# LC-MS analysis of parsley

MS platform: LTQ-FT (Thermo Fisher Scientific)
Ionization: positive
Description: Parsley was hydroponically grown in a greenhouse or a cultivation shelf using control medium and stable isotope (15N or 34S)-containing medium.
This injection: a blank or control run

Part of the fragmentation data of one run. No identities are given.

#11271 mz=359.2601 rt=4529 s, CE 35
Product m/z = 130.872; 132.968; 165.183; 187.169; 215.976; 247.091; 251.136; 255.216; 263.252; 265.220; 312.919; 314.128; 315.104; 316.076; 318.142; 341.355; 342.423; 349.423
RA = 2; 1; 1; 2; 1; 2; 12; 2; 2; 5; 8; 3; 2; 1; 3; 100; 3; 2

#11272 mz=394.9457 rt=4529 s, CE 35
Product m/z = 163.195; 199.081; 223.245; 264.325; 282.204; 295.247; 301.197; 306.692; 331.283; 335.288; 337.287; 348.224; 350.754; 353.016; 376.316; 377.288; 378.318; 385.293
RA = 4; 3; 3; 3; 2; 4; 2; 2; 3; 7; 6; 5; 4; 3; 21; 100; 3; 7

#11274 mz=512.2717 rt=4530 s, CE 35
Product m/z = 372.408; 391.197; 394.825; 397.483; 409.693; 411.738; 413.763; 417.353; 466.492; 471.059; 477.073; 482.470; 483.729; 491.581; 493.419; 494.743; 497.595; 503.053
RA = 19; 29; 25; 20; 23; 27; 21; 33; 25; 44; 51; 25; 27; 30; 72; 100; 31; 29

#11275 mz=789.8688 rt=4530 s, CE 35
Product m/z = 328.401; 428.778; 473.778; 499.552; 518.867; 529.263; 533.658; 535.229; 537.493; 579.824; 619.789; 729.221; 743.218; 746.156; 770.195; 771.341; 772.599; 780.411
RA = 30; 17; 21; 19; 31; 16; 21; 27; 17; 20; 16; 30; 53; 21; 31; 100; 33; 49

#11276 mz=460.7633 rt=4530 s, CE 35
Product m/z = 217.261; 226.251; 301.968; 332.145; 378.391; 387.354; 397.354; 398.259; 403.050; 405.411; 414.169; 415.189; 418.972; 424.353; 431.460; 442.230; 443.101; 451.932
RA = 9; 13; 14; 12; 11; 16; 46; 13; 14; 10; 46; 21; 41; 10; 17; 100; 36; 31

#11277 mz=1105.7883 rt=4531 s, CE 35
Product m/z = 677.537; 844.507; 1055.804; 1059.790; 1087.618
RA = 29; 13; 100; 38; 31

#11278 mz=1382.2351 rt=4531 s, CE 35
Product m/z = 1036.003; 1362.091; 1364.125
RA = 49; 28; 100

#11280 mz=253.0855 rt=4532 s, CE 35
Product m/z = 90.950; 102.921; 108.936; 129.022; 151.029; 152.056; 169.071; 179.025; 190.165; 197.164; 207.127; 210.147; 217.068; 224.118; 225.156; 232.126; 235.198; 238.096
RA = 1; 4; 2; 7; 100; 5; 3; 5; 2; 4; 3; 2; 6; 2; 14; 2; 3; 16

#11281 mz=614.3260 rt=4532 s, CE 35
Product m/z = 350.392; 396.195; 398.113; 414.101; 469.661; 476.819; 519.893; 531.440; 533.354; 553.503; 567.899; 568.606; 571.893; 578.196; 585.675; 593.694; 595.741; 596.495
RA = 17; 14; 13; 10; 12; 10; 10; 12; 16; 13; 53; 10; 10; 10; 10; 12; 42; 100

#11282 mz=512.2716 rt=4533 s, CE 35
Product m/z = 184.074; 282.309; 301.149; 314.886; 362.208; 373.445; 375.752; 385.291; 411.436; 437.523; 438.474; 467.567; 469.040; 478.374; 492.655; 493.869; 494.962; 503.005
RA = 18; 14; 24; 12; 13; 12; 34; 24; 17; 12; 25; 13; 13; 19; 21; 100; 37; 46

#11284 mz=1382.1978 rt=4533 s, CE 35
Product m/z = 650.133; 1157.177; 1251.881; 1252.971; 1295.929; 1337.536; 1365.067
RA = 94; 100; 61; 45; 46; 89; 58

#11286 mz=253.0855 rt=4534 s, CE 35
Product m/z = 102.874; 104.988; 129.026; 150.942; 152.059; 167.064; 168.939; 179.132; 182.115; 185.003; 197.100; 198.239; 217.051; 225.243; 226.145; 235.298; 238.108; 238.884
RA = 5; 2; 10; 100; 5; 2; 1; 3; 1; 2; 6; 1; 2; 12; 1; 10; 12; 2
